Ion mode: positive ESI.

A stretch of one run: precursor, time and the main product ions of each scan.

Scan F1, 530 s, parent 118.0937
LARGE [50-100%]:
88.044, 98.066, 111.982, 115.031

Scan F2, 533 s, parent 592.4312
SMALL [0-15%]:
79.057, 141.125, 263.057, 285.111, 308.120, 539.467, 552.581, 557.352, 571.946, 576.395, 592.430
MEDIUM [15-50%]:
575.393, 576.368
LARGE [50-100%]:
575.359

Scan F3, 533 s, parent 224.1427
SMALL [0-15%]:
77.038, 79.054, 92.059, 93.083, 95.052, 103.047, 119.060, 165.077, 178.124
MEDIUM [15-50%]:
93.068, 119.050, 121.064
LARGE [50-100%]:
91.053, 165.056

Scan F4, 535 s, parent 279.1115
MEDIUM [15-50%]:
118.941, 135.946, 136.948, 153.959, 167.034, 173.051, 178.979, 179.000, 194.996, 201.047, 205.010
LARGE [50-100%]:
149.023, 176.983, 219.056

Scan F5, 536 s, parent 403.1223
MEDIUM [15-50%]:
155.047, 247.965, 276.029, 284.095, 295.092, 313.038, 313.095, 371.192, 387.085
LARGE [50-100%]:
179.051, 345.085, 385.071, 385.085, 386.082

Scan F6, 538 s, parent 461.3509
LARGE [50-100%]:
85.075, 94.026, 118.086, 183.114, 196.996, 218.162, 271.107, 291.958, 326.185, 354.396, 384.915, 402.100, 402.115, 403.101

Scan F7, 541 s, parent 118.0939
MEDIUM [15-50%]:
91.054
LARGE [50-100%]:
105.035, 113.965

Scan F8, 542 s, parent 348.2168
MEDIUM [15-50%]:
106.063, 136.063, 159.092, 185.079, 202.130, 214.047, 238.138, 257.038, 259.013, 293.228, 304.987
LARGE [50-100%]:
84.046, 203.129, 313.043

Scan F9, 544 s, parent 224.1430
SMALL [0-15%]:
89.038, 105.049, 115.054, 118.048, 119.054, 129.104, 139.030, 166.057, 177.978, 194.098
MEDIUM [15-50%]:
93.068, 121.066
LARGE [50-100%]:
91.054, 165.055

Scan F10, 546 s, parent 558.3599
SMALL [0-15%]:
168.059, 169.067, 183.085, 184.094, 419.240, 496.347, 514.379
MEDIUM [15-50%]:
118.085, 143.027, 201.091, 496.318, 497.325, 515.329
LARGE [50-100%]:
514.331

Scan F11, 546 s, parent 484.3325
SMALL [0-15%]:
151.979, 181.129, 208.047, 286.094, 349.110, 354.690, 356.980, 368.860, 481.287
MEDIUM [15-50%]:
156.073, 234.999, 332.906, 484.337
LARGE [50-100%]:
110.072

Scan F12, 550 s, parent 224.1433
SMALL [0-15%]:
79.053, 93.085, 94.075, 102.949, 103.070, 105.036, 118.042, 149.025, 163.038, 166.057
MEDIUM [15-50%]:
91.054, 93.069, 121.066
LARGE [50-100%]:
165.054

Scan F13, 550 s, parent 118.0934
MEDIUM [15-50%]:
95.014
LARGE [50-100%]:
77.925, 97.968, 101.944, 115.045

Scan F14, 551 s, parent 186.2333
MEDIUM [15-50%]:
100.988, 104.953, 115.971, 116.976, 118.969, 132.993, 148.960, 150.961, 167.020, 176.981, 177.896, 180.978, 182.990
LARGE [50-100%]:
130.160

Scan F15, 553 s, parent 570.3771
SMALL [0-15%]:
86.096, 124.997, 173.119, 184.101, 185.077, 351.253, 369.263, 437.776, 452.236, 552.340
LARGE [50-100%]:
184.074

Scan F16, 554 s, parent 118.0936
LARGE [50-100%]:
94.941, 96.008, 105.036, 105.044, 112.943

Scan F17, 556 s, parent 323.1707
SMALL [0-15%]:
177.056, 201.043, 210.960, 243.036, 267.908, 272.081, 315.032
MEDIUM [15-50%]:
98.062, 128.046, 194.093, 226.885, 276.872, 306.151
LARGE [50-100%]:
306.122

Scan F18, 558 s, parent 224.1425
SMALL [0-15%]:
93.076, 106.057, 107.049, 119.045, 120.052, 122.070, 134.986, 151.014, 165.068, 166.059
MEDIUM [15-50%]:
91.056, 93.069, 121.066
LARGE [50-100%]:
165.055

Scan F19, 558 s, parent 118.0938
MEDIUM [15-50%]:
113.965, 113.980
LARGE [50-100%]:
96.006, 105.040

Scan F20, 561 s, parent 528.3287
SMALL [0-15%]:
328.878
MEDIUM [15-50%]:
109.101, 229.144, 269.176, 374.171, 431.217, 449.223, 474.261, 485.800, 510.284, 526.758
LARGE [50-100%]:
392.186, 410.195, 492.266

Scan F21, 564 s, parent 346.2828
LARGE [50-100%]:
157.115, 173.114, 174.119, 199.888, 226.893, 238.161, 247.719, 264.023, 266.909, 268.266, 275.193, 293.178, 334.017, 341.903

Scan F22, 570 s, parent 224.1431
SMALL [0-15%]:
77.040, 103.053, 119.045, 126.062, 156.981, 166.058, 177.959, 184.983, 195.080, 195.093
MEDIUM [15-50%]:
91.052, 121.065
LARGE [50-100%]:
93.069, 165.056

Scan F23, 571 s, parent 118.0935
MEDIUM [15-50%]:
98.943
LARGE [50-100%]:
105.041, 108.026, 113.967

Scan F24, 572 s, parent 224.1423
SMALL [0-15%]:
79.059, 79.070, 92.064, 95.052, 118.040, 120.065, 163.036, 166.072
MEDIUM [15-50%]:
93.068, 121.064, 166.057, 224.146
LARGE [50-100%]:
91.054, 165.056

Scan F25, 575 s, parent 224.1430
SMALL [0-15%]:
105.043, 135.042, 163.073, 166.066, 206.117
MEDIUM [15-50%]:
92.059, 94.073, 94.083, 103.054, 165.073
LARGE [50-100%]:
91.056, 93.070, 121.066, 165.055

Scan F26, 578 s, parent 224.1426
SMALL [0-15%]:
77.037, 95.048, 107.047, 107.927, 119.050, 163.036, 166.055, 201.030
MEDIUM [15-50%]:
91.055, 103.055, 121.065, 122.070
LARGE [50-100%]:
93.069, 165.053

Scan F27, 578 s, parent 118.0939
MEDIUM [15-50%]:
89.126
LARGE [50-100%]:
103.041, 105.036, 111.985

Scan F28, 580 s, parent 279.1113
MEDIUM [15-50%]:
118.087, 136.953, 143.027, 151.112, 153.956, 179.001, 184.096, 196.004, 201.046, 202.107, 203.003, 219.064
LARGE [50-100%]:
149.023, 176.984

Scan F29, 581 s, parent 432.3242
MEDIUM [15-50%]:
113.061, 238.987, 246.168, 276.966, 286.885, 293.860, 318.192, 329.928, 392.004, 414.275
LARGE [50-100%]:
128.071, 146.074, 146.081, 226.895

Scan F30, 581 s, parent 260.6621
MEDIUM [15-50%]:
131.972, 136.953, 153.954, 156.979, 174.982, 177.006, 177.978, 177.989, 178.015, 216.085, 218.009, 220.007, 234.978
LARGE [50-100%]:
176.983

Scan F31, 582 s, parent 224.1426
SMALL [0-15%]:
92.071, 122.075, 149.023, 156.977, 163.083, 166.070, 178.125, 187.111
MEDIUM [15-50%]:
79.053, 163.036
LARGE [50-100%]:
91.053, 93.069, 121.066, 165.054

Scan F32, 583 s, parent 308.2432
MEDIUM [15-50%]:
123.068, 154.960, 157.027, 162.130, 179.130, 192.240, 206.915, 219.161, 220.132, 268.916
LARGE [50-100%]:
122.063, 136.072, 290.213, 308.242

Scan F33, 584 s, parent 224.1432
SMALL [0-15%]:
77.038, 91.065, 97.007, 103.062, 121.082, 122.033
MEDIUM [15-50%]:
103.055, 119.047, 121.066, 166.058, 224.143
LARGE [50-100%]:
91.053, 93.068, 165.055

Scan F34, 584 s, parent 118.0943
LARGE [50-100%]:
104.955, 105.039, 106.013, 110.020, 115.938

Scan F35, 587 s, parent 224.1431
SMALL [0-15%]:
80.057, 81.036, 91.044, 95.050, 103.053, 125.040, 150.000, 155.970, 163.038
MEDIUM [15-50%]:
91.055, 119.049
LARGE [50-100%]:
93.069, 121.065, 165.054

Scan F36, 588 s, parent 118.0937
MEDIUM [15-50%]:
81.034, 87.886, 98.089, 111.923
LARGE [50-100%]:
76.925, 89.937, 102.050, 102.069, 105.038, 105.047

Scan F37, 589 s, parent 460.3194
SMALL [0-15%]:
84.052, 151.114, 155.090, 251.116, 340.037, 382.907
MEDIUM [15-50%]:
147.080, 277.220, 292.855, 295.225, 443.282, 458.285
LARGE [50-100%]:
130.049, 148.058

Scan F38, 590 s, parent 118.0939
LARGE [50-100%]:
99.092, 105.041, 108.056

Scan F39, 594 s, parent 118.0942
MEDIUM [15-50%]:
113.999
LARGE [50-100%]:
72.938, 105.041, 111.967

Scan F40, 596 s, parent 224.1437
SMALL [0-15%]:
107.049, 115.963, 119.052, 122.037, 122.068, 135.040, 165.066, 206.084
MEDIUM [15-50%]:
163.038, 166.059
LARGE [50-100%]:
91.057, 93.069, 121.064, 165.053

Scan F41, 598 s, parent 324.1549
SMALL [0-15%]:
117.057, 130.066, 207.034, 233.095, 235.110, 252.126, 256.003, 306.166, 307.154
MEDIUM [15-50%]:
234.095, 234.105, 248.111, 307.122
LARGE [50-100%]:
306.124

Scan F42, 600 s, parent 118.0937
MEDIUM [15-50%]:
105.127
LARGE [50-100%]:
76.931, 99.950, 105.011, 112.021, 114.026, 115.008

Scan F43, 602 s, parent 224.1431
SMALL [0-15%]:
94.074, 102.966, 109.101, 136.984, 137.097, 164.093, 173.118, 179.007, 185.948
MEDIUM [15-50%]:
93.068, 119.050, 121.064
LARGE [50-100%]:
91.053, 165.056

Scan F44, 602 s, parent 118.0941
LARGE [50-100%]:
94.946, 96.011, 98.982, 102.927, 107.019

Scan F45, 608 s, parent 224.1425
SMALL [0-15%]:
79.056, 96.047, 103.054, 107.048, 119.047, 121.037, 134.984, 149.023
MEDIUM [15-50%]:
93.069, 166.057, 224.144
LARGE [50-100%]:
91.054, 121.066, 165.056

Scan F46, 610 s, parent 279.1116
MEDIUM [15-50%]:
135.948, 153.956, 176.999, 178.998, 179.011, 183.035, 196.003, 200.003, 203.004, 205.018
LARGE [50-100%]:
149.022, 176.983, 201.044, 219.056

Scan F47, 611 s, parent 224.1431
SMALL [0-15%]:
80.055, 81.041, 103.056, 121.055, 163.077, 200.965
MEDIUM [15-50%]:
79.053, 93.070, 93.078, 119.051, 163.040
LARGE [50-100%]:
91.055, 121.065, 165.057

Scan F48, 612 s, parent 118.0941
MEDIUM [15-50%]:
91.052, 99.947, 115.941
LARGE [50-100%]:
88.050, 105.039

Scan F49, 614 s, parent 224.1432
SMALL [0-15%]:
79.052, 102.058, 103.053, 119.047, 153.986, 161.962, 177.860, 197.127
MEDIUM [15-50%]:
91.055, 93.078, 95.048, 121.066
LARGE [50-100%]:
93.069, 165.056

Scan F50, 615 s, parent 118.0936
MEDIUM [15-50%]:
77.911, 105.036
LARGE [50-100%]:
110.020

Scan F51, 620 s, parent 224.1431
SMALL [0-15%]:
79.053, 92.061, 94.071, 107.051, 119.048, 119.052, 119.054, 120.057, 153.959, 163.043
MEDIUM [15-50%]:
91.055, 121.065
LARGE [50-100%]:
93.069, 165.054

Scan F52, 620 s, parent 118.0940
MEDIUM [15-50%]:
90.942
LARGE [50-100%]:
86.099, 90.955, 107.952, 115.010

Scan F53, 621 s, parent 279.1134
SMALL [0-15%]:
136.955, 150.027, 158.977, 159.966, 194.999, 203.002
MEDIUM [15-50%]:
148.981, 153.953, 179.006, 183.038, 201.047, 219.059
LARGE [50-100%]:
149.024, 176.985

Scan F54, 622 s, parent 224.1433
SMALL [0-15%]:
79.055, 118.037, 119.049, 119.086, 131.992, 155.985, 163.040, 165.094, 188.964
MEDIUM [15-50%]:
91.053, 103.056
LARGE [50-100%]:
93.068, 121.064, 165.055

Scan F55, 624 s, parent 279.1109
SMALL [0-15%]:
184.093, 190.003, 196.005, 202.998, 206.931
MEDIUM [15-50%]:
173.049, 176.986, 177.018, 201.046, 205.021
LARGE [50-100%]:
149.024, 153.957, 177.984, 219.056

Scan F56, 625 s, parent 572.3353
MEDIUM [15-50%]:
111.056, 175.018, 175.108, 462.786, 506.563, 510.308, 549.832, 555.290
LARGE [50-100%]:
118.091, 170.130, 184.075, 369.253, 511.301, 529.315

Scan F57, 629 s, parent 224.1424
SMALL [0-15%]:
103.053, 114.931, 121.094, 129.991, 134.104, 163.038, 165.084, 166.058, 179.023
MEDIUM [15-50%]:
120.058, 121.065
LARGE [50-100%]:
91.054, 93.069, 165.054

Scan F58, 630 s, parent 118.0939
MEDIUM [15-50%]:
107.019
LARGE [50-100%]:
105.037, 106.945

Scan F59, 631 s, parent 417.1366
MEDIUM [15-50%]:
179.048, 240.908, 280.062, 296.085, 308.051, 357.966, 399.099, 401.078
LARGE [50-100%]:
295.083, 345.085, 385.077, 385.093, 386.086, 417.138

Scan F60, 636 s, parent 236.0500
MEDIUM [15-50%]:
99.987, 107.003, 149.989, 175.074, 177.983, 179.068, 188.912, 191.134, 193.029, 210.984
LARGE [50-100%]:
125.002, 136.954, 175.021, 176.987

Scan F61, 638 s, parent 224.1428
SMALL [0-15%]:
91.070, 102.980, 121.988, 144.964, 157.000, 163.034, 165.079, 166.070
MEDIUM [15-50%]:
122.069, 166.060
LARGE [50-100%]:
91.052, 93.068, 121.066, 165.054

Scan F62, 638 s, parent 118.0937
MEDIUM [15-50%]:
98.896, 106.932
LARGE [50-100%]:
105.039, 114.039, 118.097

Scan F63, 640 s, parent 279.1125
MEDIUM [15-50%]:
118.946, 120.078, 135.945, 136.951, 153.952, 154.075, 173.054, 177.010, 191.007, 194.997, 201.048
LARGE [50-100%]:
149.022, 176.984, 219.057

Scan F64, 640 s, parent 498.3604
SMALL [0-15%]:
110.106, 199.164, 243.159, 331.212, 334.815, 375.226, 375.246, 463.294
MEDIUM [15-50%]:
200.136
LARGE [50-100%]:
199.132

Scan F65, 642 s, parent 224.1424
SMALL [0-15%]:
79.055, 91.064, 93.059, 93.084, 140.950, 163.075, 165.083, 207.043, 224.143
MEDIUM [15-50%]:
91.053, 93.071, 103.055, 121.069
LARGE [50-100%]:
165.056

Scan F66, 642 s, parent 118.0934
MEDIUM [15-50%]:
104.105
LARGE [50-100%]:
89.933, 106.946

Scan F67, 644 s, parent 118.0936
MEDIUM [15-50%]:
96.023, 113.986, 116.033
LARGE [50-100%]:
93.074, 105.038

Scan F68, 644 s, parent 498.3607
SMALL [0-15%]:
109.102, 199.155, 331.203, 375.237, 463.288
MEDIUM [15-50%]:
200.135
LARGE [50-100%]:
199.132

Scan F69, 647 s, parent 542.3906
SMALL [0-15%]:
89.060, 109.099, 121.109, 133.085, 149.114, 184.083, 199.161, 200.132, 200.137, 331.214, 419.262, 507.296, 507.320
LARGE [50-100%]:
199.131

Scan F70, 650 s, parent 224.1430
SMALL [0-15%]:
77.038, 79.053, 105.045, 120.055, 167.010, 201.969, 215.898
MEDIUM [15-50%]:
92.062, 121.065, 165.074, 179.970
LARGE [50-100%]:
91.054, 93.069, 165.054

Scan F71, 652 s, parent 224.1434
SMALL [0-15%]:
77.042, 79.057, 96.934, 107.045
MEDIUM [15-50%]:
78.043, 94.073, 119.048, 163.083, 165.064, 166.057
LARGE [50-100%]:
91.054, 93.070, 121.064, 165.053

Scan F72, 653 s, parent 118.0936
SMALL [0-15%]:
79.887
MEDIUM [15-50%]:
91.948, 102.053, 115.963
LARGE [50-100%]:
105.033, 105.040

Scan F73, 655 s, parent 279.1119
SMALL [0-15%]:
131.977, 153.953, 162.974, 183.031, 195.992, 203.011, 219.022, 277.214
MEDIUM [15-50%]:
194.997, 201.046, 202.998, 219.062
LARGE [50-100%]:
149.023, 176.985

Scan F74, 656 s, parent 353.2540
MEDIUM [15-50%]:
81.071, 98.975, 137.002, 138.014, 170.078, 221.941, 237.036, 254.866, 275.109, 297.915, 314.878
LARGE [50-100%]:
196.934, 254.892, 292.954

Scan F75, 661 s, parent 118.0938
LARGE [50-100%]:
87.006, 102.053, 111.982

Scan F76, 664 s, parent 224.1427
SMALL [0-15%]:
103.054, 105.069, 111.988, 119.048, 121.052, 132.963, 166.062, 178.125, 179.954
MEDIUM [15-50%]:
79.056, 91.052, 93.069, 121.064
LARGE [50-100%]:
165.055

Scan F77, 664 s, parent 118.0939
MEDIUM [15-50%]:
70.043, 96.975, 108.848
LARGE [50-100%]:
88.936, 98.985, 99.947

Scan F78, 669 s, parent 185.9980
MEDIUM [15-50%]:
84.942, 118.959, 133.973, 134.963, 150.946, 150.956, 154.087, 162.975, 169.131, 176.920, 179.981, 184.168
LARGE [50-100%]:
116.971, 132.967

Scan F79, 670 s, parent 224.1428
SMALL [0-15%]:
89.036, 92.060, 102.048, 119.046, 120.053, 132.956, 135.042, 155.974, 177.953
MEDIUM [15-50%]:
91.057, 93.070, 103.054
LARGE [50-100%]:
121.067, 165.056

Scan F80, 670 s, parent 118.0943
MEDIUM [15-50%]:
83.925, 86.012, 92.048, 94.953, 97.966, 113.963
LARGE [50-100%]:
105.040, 114.044

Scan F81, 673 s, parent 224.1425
SMALL [0-15%]:
79.051, 92.058, 93.077, 94.072, 103.052, 106.946, 121.087, 165.085, 166.057
MEDIUM [15-50%]:
91.054, 119.049, 121.066
LARGE [50-100%]:
93.070, 165.056

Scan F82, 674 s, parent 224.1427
SMALL [0-15%]:
77.037, 78.045, 91.068, 92.056, 120.054, 121.106, 148.957, 165.091, 177.961
MEDIUM [15-50%]:
91.053, 119.050, 121.064
LARGE [50-100%]:
93.069, 165.054

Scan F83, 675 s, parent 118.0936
LARGE [50-100%]:
72.932, 90.907, 105.038, 110.989

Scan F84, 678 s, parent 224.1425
SMALL [0-15%]:
92.062, 93.083, 93.093, 116.973, 131.967, 151.028, 166.057
MEDIUM [15-50%]:
122.067, 224.145
LARGE [50-100%]:
91.053, 93.070, 121.062, 121.065, 165.054

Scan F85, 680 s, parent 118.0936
MEDIUM [15-50%]:
72.976
LARGE [50-100%]:
96.008, 98.984, 99.947, 105.038, 105.052, 107.019, 113.967

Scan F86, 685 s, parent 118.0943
SMALL [0-15%]:
72.929
MEDIUM [15-50%]:
101.077
LARGE [50-100%]:
87.940, 91.053, 109.069

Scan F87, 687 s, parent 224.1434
SMALL [0-15%]:
95.050, 119.049, 121.039, 141.961, 148.961, 224.143
MEDIUM [15-50%]:
77.039, 79.053, 91.053, 121.064, 149.023, 166.060
LARGE [50-100%]:
93.071, 165.055

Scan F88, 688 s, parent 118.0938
SMALL [0-15%]:
106.062, 112.142
MEDIUM [15-50%]:
76.938, 88.004, 111.995, 115.961, 115.977
LARGE [50-100%]:
105.037

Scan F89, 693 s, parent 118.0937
LARGE [50-100%]:
91.052, 92.055, 96.015, 97.125, 105.047, 105.989, 106.011, 115.966

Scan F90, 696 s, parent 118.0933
MEDIUM [15-50%]:
101.044, 105.915, 105.925, 105.933
LARGE [50-100%]:
105.038, 106.024, 110.022, 114.047

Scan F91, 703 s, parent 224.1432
SMALL [0-15%]:
77.038, 79.052, 93.081, 94.074, 119.052, 122.068, 164.932, 166.056, 218.952, 224.145
MEDIUM [15-50%]:
93.069, 121.064
LARGE [50-100%]:
91.055, 165.053
